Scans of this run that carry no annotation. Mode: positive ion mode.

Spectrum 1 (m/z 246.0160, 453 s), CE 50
add_peak(56.882, 590)
add_peak(61.613, 555)
add_peak(79.549, 571)
add_peak(84.911, 1000)
add_peak(168.546, 591)
add_peak(200.208, 578)
add_peak(211.334, 541)

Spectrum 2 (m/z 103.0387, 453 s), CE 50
add_peak(48.817, 1000)

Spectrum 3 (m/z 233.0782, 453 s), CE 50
add_peak(52.787, 960)
add_peak(73.293, 877)
add_peak(81.580, 900)
add_peak(91.907, 984)
add_peak(97.168, 931)
add_peak(132.534, 1000)

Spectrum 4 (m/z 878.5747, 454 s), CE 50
add_peak(122.924, 1000)
add_peak(206.886, 503)
add_peak(230.964, 72)
add_peak(290.847, 390)

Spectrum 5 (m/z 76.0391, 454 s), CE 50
add_peak(62.042, 1000)

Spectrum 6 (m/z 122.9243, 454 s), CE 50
add_peak(76.094, 327)
add_peak(80.050, 313)
add_peak(83.954, 160)
add_peak(88.065, 139)
add_peak(94.930, 318)
add_peak(122.924, 1000)

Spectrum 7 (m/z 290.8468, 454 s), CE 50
add_peak(122.924, 1000)

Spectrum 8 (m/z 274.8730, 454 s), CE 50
add_peak(56.348, 358)
add_peak(72.797, 312)
add_peak(122.925, 1000)
add_peak(132.642, 340)
add_peak(154.618, 334)
add_peak(177.109, 431)
add_peak(257.330, 369)

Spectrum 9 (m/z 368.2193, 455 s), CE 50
add_peak(106.859, 951)
add_peak(152.955, 1000)
add_peak(153.999, 886)
add_peak(329.394, 885)
add_peak(343.295, 908)

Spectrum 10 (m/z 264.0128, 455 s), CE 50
add_peak(117.776, 1000)
add_peak(118.162, 894)
add_peak(121.284, 751)
add_peak(139.793, 873)
add_peak(143.717, 959)
add_peak(178.293, 928)
add_peak(254.561, 840)

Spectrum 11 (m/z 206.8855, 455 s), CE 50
add_peak(122.924, 1000)

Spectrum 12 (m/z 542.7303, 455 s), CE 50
add_peak(122.924, 1000)
add_peak(206.861, 23)
add_peak(206.886, 386)
add_peak(206.909, 26)

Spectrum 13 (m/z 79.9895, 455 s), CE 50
add_peak(64.471, 982)
add_peak(77.864, 1000)

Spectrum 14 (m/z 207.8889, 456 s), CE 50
add_peak(73.487, 981)
add_peak(91.336, 949)
add_peak(99.890, 967)
add_peak(115.686, 979)
add_peak(137.171, 1000)
add_peak(179.683, 952)

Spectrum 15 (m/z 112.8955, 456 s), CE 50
add_peak(70.065, 1000)
add_peak(96.081, 959)
add_peak(97.066, 228)
add_peak(112.896, 515)

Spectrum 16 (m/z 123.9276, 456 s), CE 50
add_peak(92.039, 998)
add_peak(111.903, 989)
add_peak(115.976, 1000)

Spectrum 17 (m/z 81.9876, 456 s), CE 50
add_peak(40.961, 1000)
add_peak(42.621, 92)
add_peak(52.579, 93)

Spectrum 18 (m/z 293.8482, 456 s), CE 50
add_peak(101.722, 801)
add_peak(116.964, 726)
add_peak(124.923, 1000)
add_peak(140.455, 724)
add_peak(286.466, 767)

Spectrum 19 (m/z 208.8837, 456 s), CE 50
add_peak(51.427, 76)
add_peak(55.431, 75)
add_peak(58.429, 83)
add_peak(110.950, 79)
add_peak(119.769, 75)
add_peak(122.925, 396)
add_peak(124.922, 1000)
add_peak(132.549, 75)

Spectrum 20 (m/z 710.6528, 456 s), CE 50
add_peak(122.058, 51)
add_peak(122.924, 1000)
add_peak(206.885, 561)
add_peak(290.846, 227)
add_peak(692.266, 55)

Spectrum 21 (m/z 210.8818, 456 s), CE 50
add_peak(75.777, 1000)
add_peak(93.045, 816)
add_peak(150.283, 876)
add_peak(151.928, 858)
add_peak(172.366, 929)
add_peak(176.033, 898)

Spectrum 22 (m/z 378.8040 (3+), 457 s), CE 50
add_peak(182.543, 717)
add_peak(198.549, 737)
add_peak(436.583, 1000)

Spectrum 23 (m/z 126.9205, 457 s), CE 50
add_peak(40.961, 1000)
add_peak(83.481, 204)

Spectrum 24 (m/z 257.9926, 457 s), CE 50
add_peak(56.890, 895)
add_peak(65.267, 1000)
add_peak(83.462, 878)
add_peak(109.682, 862)
add_peak(127.113, 848)
add_peak(222.587, 934)

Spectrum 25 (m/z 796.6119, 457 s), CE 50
add_peak(115.065, 55)
add_peak(122.925, 1000)
add_peak(124.923, 161)
add_peak(206.886, 529)
add_peak(208.884, 246)
add_peak(290.848, 179)
add_peak(292.846, 107)

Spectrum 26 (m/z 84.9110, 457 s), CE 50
add_peak(51.913, 122)
add_peak(56.371, 106)
add_peak(59.833, 107)
add_peak(84.911, 1000)

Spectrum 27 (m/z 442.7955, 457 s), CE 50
add_peak(122.924, 1000)

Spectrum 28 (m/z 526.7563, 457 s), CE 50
add_peak(59.232, 383)
add_peak(78.208, 358)
add_peak(94.677, 347)
add_peak(111.707, 295)
add_peak(122.925, 1000)
add_peak(238.575, 341)
add_peak(248.532, 311)
add_peak(341.197, 284)

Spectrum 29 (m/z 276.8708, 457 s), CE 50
add_peak(51.549, 888)
add_peak(61.122, 911)
add_peak(76.081, 846)
add_peak(111.847, 1000)
add_peak(121.162, 794)
add_peak(129.686, 852)

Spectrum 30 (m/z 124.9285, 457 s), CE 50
add_peak(40.961, 1000)

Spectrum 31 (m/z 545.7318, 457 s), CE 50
add_peak(73.331, 872)
add_peak(102.648, 1000)
add_peak(122.925, 856)
add_peak(128.744, 800)
add_peak(155.482, 790)

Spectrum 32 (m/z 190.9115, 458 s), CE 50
add_peak(46.260, 822)
add_peak(50.971, 772)
add_peak(87.263, 898)
add_peak(116.403, 859)
add_peak(118.018, 922)
add_peak(124.622, 913)
add_peak(131.672, 1000)

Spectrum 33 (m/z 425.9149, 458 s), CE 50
add_peak(50.095, 570)
add_peak(63.616, 516)
add_peak(63.836, 590)
add_peak(71.341, 565)
add_peak(72.070, 574)
add_peak(106.254, 578)
add_peak(125.866, 569)
add_peak(202.830, 603)
add_peak(228.433, 1000)

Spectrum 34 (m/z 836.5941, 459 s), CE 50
add_peak(94.873, 931)
add_peak(113.903, 823)
add_peak(122.924, 1000)
add_peak(302.211, 878)
add_peak(531.568, 833)

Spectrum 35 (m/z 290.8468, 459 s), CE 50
add_peak(122.924, 1000)

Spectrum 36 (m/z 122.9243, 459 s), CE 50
add_peak(76.094, 320)
add_peak(94.930, 238)
add_peak(122.925, 1000)

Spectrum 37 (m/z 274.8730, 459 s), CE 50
add_peak(50.044, 192)
add_peak(122.924, 1000)

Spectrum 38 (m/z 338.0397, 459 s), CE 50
add_peak(60.131, 947)
add_peak(66.277, 997)
add_peak(119.708, 913)
add_peak(128.103, 872)
add_peak(156.617, 1000)
add_peak(194.341, 937)

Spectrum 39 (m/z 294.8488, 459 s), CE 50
add_peak(122.925, 284)
add_peak(124.923, 1000)
add_peak(126.920, 210)
add_peak(137.873, 124)
add_peak(234.248, 107)

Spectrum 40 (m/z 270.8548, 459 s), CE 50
add_peak(55.196, 792)
add_peak(63.165, 858)
add_peak(67.823, 847)
add_peak(79.543, 789)
add_peak(84.159, 1000)
add_peak(136.945, 872)
add_peak(244.348, 876)

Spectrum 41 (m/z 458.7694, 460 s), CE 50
add_peak(122.924, 1000)
add_peak(206.886, 196)

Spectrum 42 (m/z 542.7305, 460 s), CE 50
add_peak(122.924, 1000)
add_peak(206.886, 366)
add_peak(290.847, 21)

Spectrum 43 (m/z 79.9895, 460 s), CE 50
add_peak(63.061, 1000)
add_peak(68.905, 947)
add_peak(77.722, 802)
add_peak(77.988, 907)

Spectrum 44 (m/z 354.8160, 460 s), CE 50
add_peak(51.201, 1000)
add_peak(71.171, 924)
add_peak(77.986, 931)
add_peak(80.076, 878)
add_peak(101.718, 927)
add_peak(123.118, 837)
add_peak(128.342, 930)
add_peak(130.552, 865)

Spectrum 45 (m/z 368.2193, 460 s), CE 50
add_peak(65.013, 813)
add_peak(87.977, 852)
add_peak(132.077, 1000)
add_peak(198.844, 859)

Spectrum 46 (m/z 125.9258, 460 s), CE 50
add_peak(40.529, 789)
add_peak(40.961, 1000)
add_peak(44.980, 872)
add_peak(45.481, 853)
add_peak(47.196, 871)
add_peak(53.258, 856)

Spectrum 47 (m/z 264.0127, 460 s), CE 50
add_peak(66.339, 863)
add_peak(77.332, 871)
add_peak(94.188, 985)
add_peak(95.215, 1000)
add_peak(175.348, 947)

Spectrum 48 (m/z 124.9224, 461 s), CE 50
add_peak(40.961, 1000)
add_peak(124.923, 43)

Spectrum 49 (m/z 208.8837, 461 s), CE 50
add_peak(56.567, 54)
add_peak(57.344, 50)
add_peak(72.047, 61)
add_peak(96.196, 52)
add_peak(122.925, 522)
add_peak(124.922, 1000)
add_peak(161.275, 58)
add_peak(178.386, 65)

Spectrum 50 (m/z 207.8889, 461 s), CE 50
add_peak(52.114, 740)
add_peak(56.358, 584)
add_peak(68.858, 630)
add_peak(74.748, 649)
add_peak(122.925, 1000)
add_peak(145.293, 693)

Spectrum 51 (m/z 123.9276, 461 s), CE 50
add_peak(40.961, 1000)
add_peak(45.181, 667)
add_peak(47.641, 863)
add_peak(54.672, 716)
add_peak(58.442, 723)
add_peak(78.370, 799)
add_peak(87.663, 903)
add_peak(108.253, 749)

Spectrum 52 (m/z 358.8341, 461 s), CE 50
add_peak(52.938, 736)
add_peak(53.605, 666)
add_peak(57.038, 668)
add_peak(102.565, 745)
add_peak(122.925, 1000)
add_peak(220.710, 670)

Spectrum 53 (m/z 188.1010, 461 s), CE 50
add_peak(106.098, 544)
add_peak(125.070, 1000)
add_peak(129.064, 600)
add_peak(142.096, 725)

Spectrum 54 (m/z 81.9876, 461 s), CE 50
add_peak(40.961, 1000)
add_peak(53.289, 99)
add_peak(68.623, 73)

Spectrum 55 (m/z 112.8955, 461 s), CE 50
add_peak(68.043, 325)
add_peak(70.065, 757)
add_peak(96.081, 936)
add_peak(112.896, 1000)

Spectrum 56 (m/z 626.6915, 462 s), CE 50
add_peak(122.924, 1000)
add_peak(206.886, 576)
add_peak(290.846, 106)

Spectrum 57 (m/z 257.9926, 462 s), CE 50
add_peak(72.714, 919)
add_peak(80.460, 998)
add_peak(104.412, 954)
add_peak(121.498, 986)
add_peak(125.588, 959)
add_peak(131.827, 1000)
add_peak(169.777, 927)

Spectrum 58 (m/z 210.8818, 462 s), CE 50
add_peak(77.978, 707)
add_peak(94.405, 834)
add_peak(98.736, 798)
add_peak(124.923, 1000)
add_peak(144.123, 823)
add_peak(201.705, 809)

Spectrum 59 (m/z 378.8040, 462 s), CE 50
add_peak(78.574, 811)
add_peak(105.719, 1000)
add_peak(114.824, 854)
add_peak(129.844, 922)
add_peak(248.763, 832)

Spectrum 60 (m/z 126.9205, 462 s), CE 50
add_peak(40.961, 1000)
add_peak(46.961, 152)
add_peak(95.294, 146)
add_peak(100.476, 175)
add_peak(115.389, 155)

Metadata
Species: Homo sapiens (uninfected)
Mass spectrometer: Thermo Orbitrap Exploris 240
Treatment: vehicle (DMSO)
Health: uninfected
Time: 8 h
Material: red blood cells
Sample: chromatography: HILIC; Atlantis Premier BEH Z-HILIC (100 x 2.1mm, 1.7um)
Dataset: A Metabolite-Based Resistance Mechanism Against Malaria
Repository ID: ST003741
